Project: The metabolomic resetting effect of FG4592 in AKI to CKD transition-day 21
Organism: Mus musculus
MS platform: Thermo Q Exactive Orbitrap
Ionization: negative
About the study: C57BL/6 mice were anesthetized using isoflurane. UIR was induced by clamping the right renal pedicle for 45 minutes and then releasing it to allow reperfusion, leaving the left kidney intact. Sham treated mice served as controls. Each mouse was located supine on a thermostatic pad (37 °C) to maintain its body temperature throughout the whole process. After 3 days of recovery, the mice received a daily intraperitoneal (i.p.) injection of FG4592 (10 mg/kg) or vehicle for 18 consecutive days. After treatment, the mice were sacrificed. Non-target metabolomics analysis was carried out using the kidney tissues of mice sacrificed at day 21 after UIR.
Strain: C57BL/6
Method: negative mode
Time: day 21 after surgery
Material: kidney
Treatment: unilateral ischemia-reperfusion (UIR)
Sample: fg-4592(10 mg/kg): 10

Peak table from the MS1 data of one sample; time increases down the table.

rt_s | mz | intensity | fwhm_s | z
836 | 833.520 | 7.4e4 | 12 | -
836 | 157.900 | 6.1e4 | 23 | -
836 | 146.965 | 5.7e4 | 6 | -
836 | 94.979 | 5.7e4 | 29 | -
836 | 92.956 | 4.0e4 | 25 | -
838 | 569.338 | 5.1e5 | 31 | 1
838 | 327.112 | 3.9e5 | 40 | -
838 | 391.253 | 3.4e5 | 31 | 1
838 | 433.264 | 3.4e5 | 17 | 1
838 | 182.074 | 2.1e5 | 111 | -
838 | 393.268 | 1.7e5 | 18 | -
838 | 853.579 | 1.6e5 | 31 | 1
838 | 801.550 | 1.4e5 | 29 | -
838 | 909.551 | 1.1e5 | 36 | -
838 | 883.537 | 1.0e5 | 8 | -
838 | 555.340 | 1.0e5 | 22 | -
838 | 639.201 | 9.6e4 | 28 | -
838 | 758.499 | 9.1e4 | 25 | -
838 | 178.025 | 8.7e4 | 55 | -
838 | 377.254 | 8.5e4 | 17 | -
838 | 355.286 | 8.1e4 | 8 | -
838 | 869.535 | 8.1e4 | 28 | -
838 | 695.466 | 7.8e4 | 12 | -
838 | 846.586 | 7.5e4 | 26 | -
838 | 641.377 | 7.2e4 | 9 | -
838 | 849.607 | 7.0e4 | 8 | -
838 | 184.061 | 6.6e4 | 31 | -
838 | 173.081 | 5.8e4 | 9 | -
838 | 419.051 | 5.7e4 | 8 | -
839 | 142.923 | 4.3e5 | 8 | -
839 | 782.499 | 3.8e5 | 43 | 1
839 | 443.248 | 2.9e5 | 8 | 1
839 | 157.917 | 2.6e5 | 31 | -
839 | 151.014 | 2.0e5 | 40 | -
839 | 812.542 | 1.7e5 | 28 | -
839 | 527.319 | 1.6e5 | 12 | -
839 | 303.233 | 1.2e5 | 44 | -
839 | 450.300 | 1.2e5 | 8 | -
839 | 794.506 | 1.1e5 | 12 | -
839 | 491.305 | 1.0e5 | 17 | -
839 | 174.022 | 9.8e4 | 18 | -
